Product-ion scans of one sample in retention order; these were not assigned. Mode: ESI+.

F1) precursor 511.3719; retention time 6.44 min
142.0264	100
147.1173	5
341.3065	18
369.3517	40
370.3546	12

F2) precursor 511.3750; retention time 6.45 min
104.1092	4
133.1008	5
135.1157	5
142.0267	100
147.1155	10
161.1345	8
341.3045	22
369.3507	41
370.3558	13

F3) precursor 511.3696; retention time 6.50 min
142.0256	100
143.0270	4
147.1200	6
341.3048	16
369.3498	46
370.3555	16

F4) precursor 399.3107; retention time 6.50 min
85.0310	12
144.1033	14
161.1174	11
197.9888	11
247.9283	12
258.0045	10
348.1278	12
382.4084	15
397.3470	14
399.3082	100

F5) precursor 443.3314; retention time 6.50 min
81.0703	8
155.0121	7
268.2748	11
300.6822	9
341.1887	12
415.8165	8
424.8150	9
440.3499	7
441.3105	10
443.3342	100

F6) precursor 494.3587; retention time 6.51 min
155.0090	10
184.0768	5
322.3521	26
323.3420	6
340.3571	7
341.3058	8
341.3649	7
353.3015	10
476.3521	10
494.3618	100

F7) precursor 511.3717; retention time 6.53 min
142.0258	100
147.1161	9
341.3058	17
369.3504	46
370.3568	11

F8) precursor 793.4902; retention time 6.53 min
86.0963	8
184.0742	9
204.0863	22
264.2673	8
301.2087	10
451.2086	8
747.3501	10
747.4824	9
789.5308	16
793.4935	100

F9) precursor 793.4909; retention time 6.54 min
87.0437	14
312.1111	7
673.8251	7
747.4872	10
748.4424	7
748.4980	7
789.4999	10
790.5411	11
791.6025	10
793.4905	100

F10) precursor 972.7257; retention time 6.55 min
252.2687	9
264.2705	100
265.2719	29
282.2779	13
630.6162	31
631.6245	28
648.6236	9
954.7237	18
955.7101	7
972.7321	9

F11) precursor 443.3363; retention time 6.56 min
155.0241	11
175.1292	6
183.0784	6
201.0058	6
231.0873	6
291.2684	6
301.0274	5
424.8147	7
440.6898	7
443.3332	100

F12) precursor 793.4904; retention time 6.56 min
87.0410	10
138.0589	17
184.0704	13
278.9055	10
279.0373	11
497.8203	11
748.4927	12
789.6102	12
791.6162	11
793.4908	100

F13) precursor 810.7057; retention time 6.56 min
184.0728	7
264.2677	100
265.2735	15
282.2825	19
455.0363	7
552.5461	9
631.6230	15
792.6767	26
793.6719	11
794.6851	11

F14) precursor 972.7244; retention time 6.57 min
252.2718	13
264.2693	100
265.2716	19
282.2784	25
612.6100	12
630.6199	43
631.6230	20
648.6300	10
954.7144	17
955.7326	9

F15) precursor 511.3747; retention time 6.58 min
135.1175	4
142.0262	100
147.1164	10
161.1319	8
215.1802	4
339.2858	4
341.3027	18
369.3507	52
370.3551	16
371.3555	6

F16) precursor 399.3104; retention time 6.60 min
85.0295	4
129.0115	3
147.0738	3
221.0985	3
251.9592	3
342.1689	3
379.0114	3
387.0114	4
387.3812	3
399.3081	100

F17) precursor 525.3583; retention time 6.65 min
89.0601	12
104.1053	30
142.0231	9
184.0721	100
186.1242	11
215.1377	7
341.3109	19
342.3079	10
421.2716	11
506.3044	8

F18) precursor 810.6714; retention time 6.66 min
184.0709	15
252.2640	10
264.2683	100
265.2724	30
282.2780	16
630.6120	22
631.6219	15
792.6667	24
793.6765	15
794.6815	8

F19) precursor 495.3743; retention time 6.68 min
155.0086	12
184.0736	10
198.0455	7
322.3470	100
323.3492	10
340.3586	14
393.2408	8
420.3256	9
476.3408	9
495.3678	23

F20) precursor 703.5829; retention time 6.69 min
125.0018	8
184.0738	100
184.1470	5
203.1892	4
304.0696	4
644.0112	5
703.5743	16

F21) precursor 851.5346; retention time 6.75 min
168.0662	22
204.0864	15
286.0589	14
339.1099	12
552.5355	27
767.8720	12
805.5388	15
847.5682	12
848.5717	13
851.5357	100

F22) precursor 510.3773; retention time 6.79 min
135.1166	4
142.0263	100
147.1160	4
161.1329	5
341.3064	5
369.3528	43
370.3550	18

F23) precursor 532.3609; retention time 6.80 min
120.9677	28
142.0242	7
164.0101	100
165.0031	7
184.0681	7
195.0049	8
198.9804	8
228.9769	7
269.0469	8
495.3308	9

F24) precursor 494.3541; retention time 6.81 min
155.0097	20
184.0733	19
322.3471	100
323.3434	20
340.3541	24
341.3133	15
353.2864	12
420.3255	11
451.3178	21
476.3491	21

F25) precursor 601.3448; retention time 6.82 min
123.1169	7
155.0061	10
173.0228	6
184.0743	12
335.0779	6
341.2103	8
341.3082	100
342.3128	22
421.2558	6
583.3256	10

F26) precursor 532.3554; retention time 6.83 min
104.1058	11
120.9686	24
163.9845	13
164.0080	100
201.1753	7
243.1949	6
341.3084	13
483.8516	6
494.2682	6
532.3580	14

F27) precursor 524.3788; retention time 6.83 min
104.1071	36
142.0241	7
184.0723	100
185.0827	16
339.2964	8
341.3081	17
353.3094	8
383.3654	7
522.3755	12
524.3737	88

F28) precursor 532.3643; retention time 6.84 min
117.0877	10
120.9657	33
138.9765	6
142.0281	7
164.0073	100
182.0209	14
195.0005	19
195.0455	6
233.1777	9
341.3103	6

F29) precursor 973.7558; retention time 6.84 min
252.2677	12
264.2700	100
265.2740	17
282.2774	12
612.6235	8
630.6201	35
631.6224	20
648.6252	19
954.7313	16
955.7274	7

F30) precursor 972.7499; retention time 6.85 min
264.2685	100
265.2745	25
282.2778	20
612.6157	8
630.6202	49
631.6199	18
648.6287	14
954.7285	24
955.7294	16
972.7409	9

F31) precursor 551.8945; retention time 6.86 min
117.0865	34
184.0722	100
185.9895	21
186.1274	28
217.1531	17
233.1760	17
273.1696	16
319.0678	16
549.4728	19
550.3904	29

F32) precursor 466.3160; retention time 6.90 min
142.0206	21
194.0894	28
205.1192	22
279.2975	21
294.3186	100
312.3285	52
338.2841	24
425.3039	24
448.3233	25
464.3136	29

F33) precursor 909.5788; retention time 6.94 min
226.9522	14
265.8723	11
337.1039	18
338.1006	10
554.3305	9
565.4008	12
643.5372	13
863.5579	10
906.6252	17
909.5737	100

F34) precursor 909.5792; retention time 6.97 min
186.9877	6
237.1647	7
337.1096	14
579.2104	6
657.3602	6
863.5721	11
863.6190	7
864.5753	10
905.6273	14
909.5790	100

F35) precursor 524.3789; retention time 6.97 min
104.1061	22
124.9988	9
142.0255	9
173.0233	8
184.0724	100
339.2914	7
341.3083	8
506.3728	7
521.3849	12
524.3719	88

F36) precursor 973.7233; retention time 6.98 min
252.2673	20
264.2690	100
265.2722	23
282.2831	20
612.6155	8
630.6218	46
631.6205	18
648.6285	25
954.7378	16
955.7261	8

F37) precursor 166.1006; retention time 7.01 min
84.9599	6
105.9399	4
119.1121	4
122.0821	6
124.0871	76
125.0889	11
126.0667	6
163.8754	6
166.0969	100

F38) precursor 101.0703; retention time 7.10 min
83.0859	7
101.0695	100

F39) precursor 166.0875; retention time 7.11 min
123.9592	6
124.0867	100
125.0764	14
125.9853	8
143.9948	5
149.0887	6

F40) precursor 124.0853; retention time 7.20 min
83.0583	1
84.0415	1
124.0864	100

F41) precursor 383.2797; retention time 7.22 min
87.0487	10
126.0281	11
137.0884	11
292.3081	7
321.1694	10
322.1706	7
339.7502	15
380.7366	9
381.2707	7
383.2749	100

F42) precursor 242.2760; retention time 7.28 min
85.1084	100
101.0623	57
111.1168	45
123.1150	53
165.1145	45
223.0755	38

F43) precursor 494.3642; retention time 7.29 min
155.0101	9
173.0183	6
184.0757	7
322.3495	25
323.3557	8
340.3551	20
453.3378	10
476.3619	5
492.3428	6
494.3578	100

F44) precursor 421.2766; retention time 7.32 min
81.0714	5
98.9845	15
123.1196	5
155.0099	100
216.9228	6
249.2552	11
267.2661	27
268.2664	8
368.7398	6
421.2753	18

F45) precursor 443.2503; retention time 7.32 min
124.1185	6
153.0886	5
159.0170	6
331.9493	10
349.3060	5
399.2284	8
429.7851	6
431.3182	6
441.2260	6
443.2521	100

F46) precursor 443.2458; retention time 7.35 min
111.1165	92
136.0861	76
146.0588	89
159.0027	87
176.9990	100
183.0702	92
305.2752	73
347.1066	97
422.8451	84
441.2499	73

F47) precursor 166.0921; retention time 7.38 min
107.0669	6
124.0871	100
125.0683	8
125.0864	4
148.0856	7

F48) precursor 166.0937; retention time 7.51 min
84.0452	7
107.0588	7
124.0859	84
125.0830	15
133.0517	4
148.0854	5
149.0737	4
166.0972	100

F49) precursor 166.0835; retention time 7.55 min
84.0458	6
107.0646	7
124.0517	5
124.0862	100
125.0733	15
149.0767	15
151.0098	6

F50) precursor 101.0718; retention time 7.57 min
83.0861	6
101.0700	100

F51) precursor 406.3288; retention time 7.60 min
75.0294	11
110.0737	8
116.9967	8
139.1505	11
155.0158	14
184.0743	12
193.0798	9
360.3214	15
361.3322	10
406.3313	100

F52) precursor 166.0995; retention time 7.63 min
81.0359	3
83.0601	3
122.0527	5
124.0867	72
124.9967	5
125.0818	14
125.9896	4
149.0789	4
166.0988	100

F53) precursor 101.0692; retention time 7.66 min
83.0869	9
101.0709	100

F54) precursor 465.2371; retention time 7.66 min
89.0586	11
91.0564	9
96.9249	10
141.1623	9
155.0079	27
261.1135	11
337.2828	10
447.2775	12
462.8295	9
465.2408	100

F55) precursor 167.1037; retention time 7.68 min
84.0393	5
122.0978	5
124.0884	100
125.0715	15
148.1115	4
151.0101	4
151.9952	6
167.1000	11

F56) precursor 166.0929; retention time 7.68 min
84.0441	13
99.0856	10
124.0848	100
125.0859	13
137.1097	9
148.0851	27
149.0965	7
150.0682	4

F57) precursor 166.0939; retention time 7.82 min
107.0573	12
124.0854	100
149.0991	6
166.0971	95

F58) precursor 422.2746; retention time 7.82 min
97.1021	11
98.9813	8
109.0962	7
155.0111	100
173.0187	6
240.1583	6
249.2596	7
267.2688	32
268.2695	6
422.2733	17

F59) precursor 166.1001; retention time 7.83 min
106.0627	4
120.0747	4
124.0860	58
132.0632	7
143.9953	4
148.0875	11
149.0732	3
150.9987	3
166.0974	100

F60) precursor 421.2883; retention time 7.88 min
85.0996	19
95.0814	11
99.1149	8
109.1050	9
137.1321	8
155.0093	100
173.0231	6
183.0352	7
267.2655	24
268.2768	6

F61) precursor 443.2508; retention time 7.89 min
139.0347	5
139.0758	8
145.9732	5
176.9913	7
280.2605	6
287.0153	5
290.0920	6
333.0431	6
441.2440	9
443.2505	100

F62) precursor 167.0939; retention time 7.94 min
99.0556	7
108.0490	8
121.0874	9
124.0846	100
125.0702	22
125.0875	12
126.0674	9
138.0888	9
148.0843	6
151.0046	7

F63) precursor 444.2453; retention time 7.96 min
87.9788	54
143.1463	67
176.9928	100
235.1342	56
324.1513	52
401.2279	100
429.8112	54
438.9589	60
441.3167	67
441.9036	52

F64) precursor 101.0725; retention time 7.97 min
83.0845	6
84.0891	6
98.0078	8
101.0694	100

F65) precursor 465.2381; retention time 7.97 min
89.0566	8
95.0841	7
98.9825	12
120.9964	7
134.0873	7
155.0091	16
222.0816	15
421.2617	13
462.2585	7
465.2380	100

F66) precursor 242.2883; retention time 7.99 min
125.1051	85
133.0769	90
160.0907	95
193.8943	100
198.1406	90
223.1512	100
226.1776	80

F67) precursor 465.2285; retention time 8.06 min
133.0869	64
184.8872	68
273.8376	58
291.1915	46
296.2803	47
323.1521	47
338.1007	46
339.2945	100
421.2733	61
463.2252	51

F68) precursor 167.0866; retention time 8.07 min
124.0861	100
125.0620	5
125.0867	11
126.0679	6
138.0562	6
139.0855	5
150.0695	5
151.0544	7

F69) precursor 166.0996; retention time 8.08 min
107.0610	5
124.0868	93
125.0759	12
148.0900	19
166.0975	100

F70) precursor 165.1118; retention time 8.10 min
84.0473	4
107.0443	5
123.0939	4
123.9855	5
124.0648	14
124.0873	100
125.0745	12
148.0880	11
149.0921	10
165.1089	49

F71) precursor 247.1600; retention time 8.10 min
107.9641	7
118.9681	6
124.0884	100
125.0702	16
146.0701	8
148.0862	17
161.0319	10
165.0588	7
188.1126	7
206.1158	7

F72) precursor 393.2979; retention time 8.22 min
116.9966	8
121.0276	8
149.0237	100
150.0321	12
155.0119	22
157.0864	7
167.0352	20
252.7803	10
350.9908	9
393.2963	67

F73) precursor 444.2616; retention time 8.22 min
81.0682	28
148.9365	30
167.9813	30
176.9913	100
182.9314	40
184.8900	28
187.0379	37
261.0685	28
274.0510	27
442.2166	35

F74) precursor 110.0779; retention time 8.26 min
82.0650	19
88.0031	58
97.0047	31
106.0149	100
107.0113	31

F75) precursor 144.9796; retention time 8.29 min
85.0417	9
86.1026	6
103.9561	6
104.0417	13
121.9667	100
123.9623	9
131.9682	11
144.9830	52

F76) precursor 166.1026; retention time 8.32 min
85.0394	5
92.8845	5
124.0874	100
125.0800	23
148.0891	11

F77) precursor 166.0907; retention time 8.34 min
84.0409	13
107.0621	6
124.0875	100
125.0920	11
148.0875	9
151.0974	5

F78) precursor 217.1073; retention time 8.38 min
80.9497	11
132.9780	6
148.0877	9
158.9636	6
171.0966	5
178.1511	7
201.0856	13
217.1088	100

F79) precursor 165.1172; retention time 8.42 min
82.0661	10
84.0459	6
120.0577	5
124.0878	100
125.0877	5
148.0868	15
165.1153	29

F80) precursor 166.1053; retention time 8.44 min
83.0590	7
107.0642	8
124.0888	100
125.0836	15
148.0897	14
149.0825	4
151.0117	5

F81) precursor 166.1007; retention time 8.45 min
107.0611	3
124.0874	66
125.0718	4
126.0753	3
148.0883	12
166.0985	100

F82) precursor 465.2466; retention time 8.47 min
90.9779	46
107.0895	50
164.0771	45
195.1485	71
250.0741	61
305.6749	71
339.2806	73
346.2369	55
421.2778	100
448.3169	50

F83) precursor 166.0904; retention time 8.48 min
84.0436	10
107.0599	8
124.0868	100
125.0729	8
148.0868	11
149.0650	5
151.0104	7

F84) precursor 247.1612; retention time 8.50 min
107.0605	6
124.0858	100
125.0891	14
148.0854	21
162.9013	5
165.1110	7
176.1225	6
206.1429	7
222.9920	9
247.1632	22

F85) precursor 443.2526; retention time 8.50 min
145.0698	3
176.9939	7
184.8880	3
255.1156	3
255.8865	3
350.1212	3
356.8363	3
441.2400	3
441.2987	8
443.2545	100

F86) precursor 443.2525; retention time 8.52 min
87.0459	3
113.0623	3
121.1045	3
170.0292	5
176.9927	5
179.0541	4
401.2361	3
441.2706	5
441.2999	9
443.2530	100

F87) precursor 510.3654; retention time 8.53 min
111.1191	5
135.1135	6
142.0257	100
147.1186	6
264.2712	6
265.2893	5
300.3001	6
369.3534	45
370.3532	15
492.4870	7

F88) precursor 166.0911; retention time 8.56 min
83.0565	9
124.0862	100
125.0820	5
138.1549	4
148.0886	17

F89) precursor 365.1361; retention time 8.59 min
158.9637	20
179.1781	8
184.8883	17
226.9474	7
275.1725	8
305.2130	9
351.1255	10
363.1390	8
363.1682	8
365.1360	100

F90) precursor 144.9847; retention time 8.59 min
104.0461	4
121.9651	100
123.9679	5
131.9602	15
133.9561	5

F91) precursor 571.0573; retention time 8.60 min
81.0301	100
117.0857	69
184.8854	35
251.1237	34
283.2859	35
567.5607	37
567.6262	38
568.4044	42
568.4964	35
568.5596	45

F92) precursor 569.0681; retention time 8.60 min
164.0075	55
215.1383	60
233.1694	69
262.0871	60
264.2668	100
273.1910	78
282.2864	67
532.3655	65
548.5463	67
566.5067	80

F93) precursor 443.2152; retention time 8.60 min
137.0588	57
144.1566	44
178.9993	54
179.0678	54
184.0472	49
341.1934	44
380.0758	48
409.2266	46
441.2442	100
441.2892	92

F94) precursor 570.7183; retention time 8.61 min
117.0909	13
164.0081	9
186.1262	23
215.1449	11
282.2779	9
476.3485	9
564.0389	11
568.3312	9
568.3793	10
570.7183	100

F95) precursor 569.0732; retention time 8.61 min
81.0375	83
117.0931	78
164.0088	78
215.1386	59
248.1640	100
259.1262	57
310.2979	59
465.2405	85
566.1669	80
567.3792	70

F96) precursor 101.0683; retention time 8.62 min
77.5591	2
83.0857	10
101.0706	100

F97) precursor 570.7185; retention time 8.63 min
81.0303	11
117.0912	11
118.0996	9
215.1396	14
302.2096	9
437.2088	10
532.3552	12
567.3675	10
568.5461	11
570.7167	100

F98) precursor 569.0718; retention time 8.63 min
81.0303	100
99.0820	63
118.0947	44
175.1354	53
265.2758	47
291.2216	46
302.1646	44
411.2103	46
458.3080	47
548.5392	58

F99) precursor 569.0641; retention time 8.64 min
81.0314	48
117.0921	100
175.1282	45
215.1478	60
267.1828	26
465.2381	28
532.3528	32
548.5457	31
550.5669	24
567.1664	45

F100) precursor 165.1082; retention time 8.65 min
107.0592	9
122.0979	7
123.0937	4
124.0868	100
125.0739	4
125.0884	8
148.0877	14
149.0722	10
149.1077	4
165.1122	55

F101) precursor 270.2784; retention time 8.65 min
84.0446	7
133.0791	9
139.0646	6
165.0522	7
190.0961	6
203.0315	5
207.9420	7
230.1417	15
233.1182	5
270.2787	100

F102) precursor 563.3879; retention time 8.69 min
264.2685	100
282.2730	19
546.5329	21
560.3881	30
560.4863	19
560.5131	23
560.5612	16
561.3251	79
561.5284	27
561.5784	28

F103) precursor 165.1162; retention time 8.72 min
105.1372	5
107.0603	7
122.0459	6
124.0874	100
125.0738	5
125.0913	9
148.0842	5
165.1130	56

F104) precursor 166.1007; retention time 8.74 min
124.0864	100
125.0860	15

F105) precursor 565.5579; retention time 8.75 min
184.0699	15
245.2276	13
264.2693	72
265.2664	16
282.2781	100
299.3021	17
310.3060	35
311.3265	14
327.3358	14
565.5659	32

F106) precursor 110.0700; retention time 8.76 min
97.0105	12
110.0718	100

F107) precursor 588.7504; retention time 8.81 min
81.0330	58
99.0799	48
117.0881	49
157.1047	50
175.1322	59
233.1792	62
247.8324	59
264.2685	100
545.3497	53
586.5656	47

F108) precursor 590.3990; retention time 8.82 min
117.0920	6
224.2380	7
236.2376	28
264.2682	47
265.2724	7
282.2813	9
576.5743	28
587.5480	100
588.5554	61
590.4010	50

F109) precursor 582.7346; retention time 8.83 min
81.0679	47
117.0928	53
168.0803	38
204.1581	41
273.1909	100
280.2978	42
284.2923	52
363.9132	42
547.5566	41
564.5723	65

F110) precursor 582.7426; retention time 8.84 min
81.0296	72
87.0445	49
117.0926	100
175.1341	76
186.1219	75
233.1713	47
273.6939	50
282.2855	77
329.1898	57
565.5759	98

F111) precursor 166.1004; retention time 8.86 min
84.0439	8
124.0863	94
125.0792	8
149.0874	5
166.0979	100

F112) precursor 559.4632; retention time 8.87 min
179.1106	9
264.2674	24
277.2225	7
304.8271	7
352.9098	8
479.7120	8
528.5320	8
543.5582	8
557.4212	9
559.4691	100

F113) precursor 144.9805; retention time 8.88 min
121.9657	100
123.9652	13
144.9812	35

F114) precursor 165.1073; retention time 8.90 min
83.0634	13
107.0606	11
123.0899	6
123.9164	9
124.0868	100
125.0682	9
125.0886	13
138.0902	7
148.0882	23
165.1087	28

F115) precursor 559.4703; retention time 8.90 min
90.9763	13
99.0728	11
191.0188	12
236.2333	12
282.2802	25
515.3117	12
544.5136	24
556.3752	14
557.5780	17
559.4730	100

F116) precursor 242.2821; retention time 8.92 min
113.0978	7
115.0528	8
121.0591	8
148.1023	13
173.0710	8
184.8890	9
188.1154	8
200.0893	7
201.1171	6
242.2826	100

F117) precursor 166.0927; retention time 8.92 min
107.0595	5
124.0862	100
125.0760	6
148.0849	14

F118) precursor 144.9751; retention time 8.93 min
121.9653	100
131.9610	12

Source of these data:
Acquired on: impact
Method: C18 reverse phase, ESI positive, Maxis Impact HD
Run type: blank
Data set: Malawi Legume Study
Tags: Stool, metabolomics
